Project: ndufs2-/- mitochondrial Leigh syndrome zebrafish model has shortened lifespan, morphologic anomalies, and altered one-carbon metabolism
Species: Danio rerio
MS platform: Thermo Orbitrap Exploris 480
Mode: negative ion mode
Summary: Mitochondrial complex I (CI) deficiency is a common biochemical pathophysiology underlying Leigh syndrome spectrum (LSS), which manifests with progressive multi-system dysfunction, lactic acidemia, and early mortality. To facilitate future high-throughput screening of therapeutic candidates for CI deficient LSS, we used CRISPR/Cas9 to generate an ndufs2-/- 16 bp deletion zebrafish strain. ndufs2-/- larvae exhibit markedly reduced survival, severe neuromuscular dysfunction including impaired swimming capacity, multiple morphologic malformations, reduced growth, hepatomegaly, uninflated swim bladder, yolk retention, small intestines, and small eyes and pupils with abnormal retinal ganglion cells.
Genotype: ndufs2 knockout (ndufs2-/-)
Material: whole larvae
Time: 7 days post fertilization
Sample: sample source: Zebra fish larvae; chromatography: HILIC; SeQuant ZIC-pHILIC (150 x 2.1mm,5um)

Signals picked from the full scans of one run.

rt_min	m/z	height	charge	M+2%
4.65	232.029	3.0e5	-	-
4.65	201.125	1.3e5	-	-
4.68	82.954	1.3e6	-	-
4.68	537.235	5.5e5	1	-
4.68	148.062	4.3e5	-	-
4.68	227.141	2.4e5	-	-
4.68	494.256	1.8e5	-	-
4.70	539.251	1.3e6	-	-
4.70	84.951	9.5e5	-	-
4.70	177.023	7.9e5	-	-
4.70	445.085	7.3e5	1	-
4.70	685.092	3.1e5	-	-
4.70	481.248	2.9e5	-	-
4.70	180.034	2.1e5	-	-
4.70	432.644	1.7e5	2	-
4.70	256.046	1.5e5	-	-
4.70	398.070	1.4e5	-	-
4.70	728.897	1.3e5	2	-
4.72	378.047	1.9e6	1	65
4.72	294.079	1.2e6	-	-
4.72	176.039	6.9e5	-	-
4.72	612.163	6.2e5	-	-
4.72	234.081	4.4e5	-	-
4.72	186.114	3.0e5	-	-
4.72	458.092	2.5e5	-	-
4.72	778.133	1.9e5	-	-
4.72	468.240	1.8e5	-	-
4.72	480.240	1.6e5	2	-
4.72	395.037	1.5e5	-	-
4.75	236.079	8.3e5	-	-
4.75	135.032	7.8e5	-	-
4.75	178.037	5.6e5	-	-
4.75	127.004	5.5e5	-	-
4.75	461.059	3.1e5	-	-
4.75	302.977	2.4e5	-	-
4.75	762.159	2.2e5	-	-
4.77	392.062	7.2e5	1	-
4.77	119.035	4.4e5	-	-
4.77	400.029	3.7e5	-	-
4.77	200.057	1.7e5	-	-
4.77	440.107	1.7e5	-	-
4.77	242.221	1.4e5	-	-
4.77	436.097	1.4e5	-	-
4.77	416.003	1.3e5	-	-
4.77	686.096	1.3e5	-	-
4.79	327.025	1.8e6	1	36
4.79	627.133	1.3e6	1	7
4.79	177.023	1.2e6	1	-
4.79	377.092	5.4e5	-	-
4.79	540.254	4.2e5	-	-
4.79	928.234	4.1e5	-	-
4.79	944.208	3.7e5	1	-
4.79	481.248	3.4e5	2	-
4.79	906.252	2.5e5	-	-
4.79	669.118	2.4e5	-	-
4.79	474.066	2.0e5	-	-
4.79	272.041	1.9e5	-	-
4.79	709.137	1.8e5	-	-
4.79	922.226	1.7e5	-	-
4.79	633.142	1.6e5	-	-
4.79	693.163	1.4e5	-	-
4.79	167.036	1.3e5	-	-
4.79	359.073	1.2e5	-	-
4.82	164.058	1.2e6	-	-
4.82	145.051	9.0e5	-	-
4.82	137.036	6.3e5	-	-
4.82	171.140	2.4e5	-	-
4.82	146.018	2.0e5	-	-
4.82	283.270	1.9e5	-	-
4.82	332.050	1.6e5	-	-
4.84	352.044	9.8e5	-	-
4.84	178.038	7.1e5	-	-
4.84	126.056	6.1e5	-	-
4.84	482.256	5.9e5	2	-
4.84	590.174	5.4e5	-	-
4.84	251.079	4.6e5	-	-
4.84	379.063	4.2e5	-	-
4.84	206.069	3.9e5	-	-
4.84	207.040	3.4e5	-	-
4.84	304.118	2.8e5	-	-
4.84	372.080	2.6e5	-	-
4.84	239.057	2.3e5	-	-
4.84	538.155	2.2e5	-	-
4.84	127.040	1.9e5	-	-
4.84	257.240	1.8e5	-	-
4.84	156.031	1.7e5	-	-
4.84	110.976	1.7e5	-	-
4.84	96.009	1.7e5	-	-
4.84	109.041	1.6e5	-	-
4.84	785.154	1.5e5	-	-
4.84	769.181	1.3e5	-	-
4.84	505.173	1.3e5	-	-
4.87	357.081	2.3e6	1	-
4.87	306.059	1.1e6	1	-
4.87	330.062	9.6e5	1	40
4.87	294.093	5.2e5	-	-
4.87	136.029	4.6e5	-	-
4.87	906.460	4.6e5	1	-
4.87	231.136	4.0e5	-	-
4.87	173.046	3.4e5	-	-
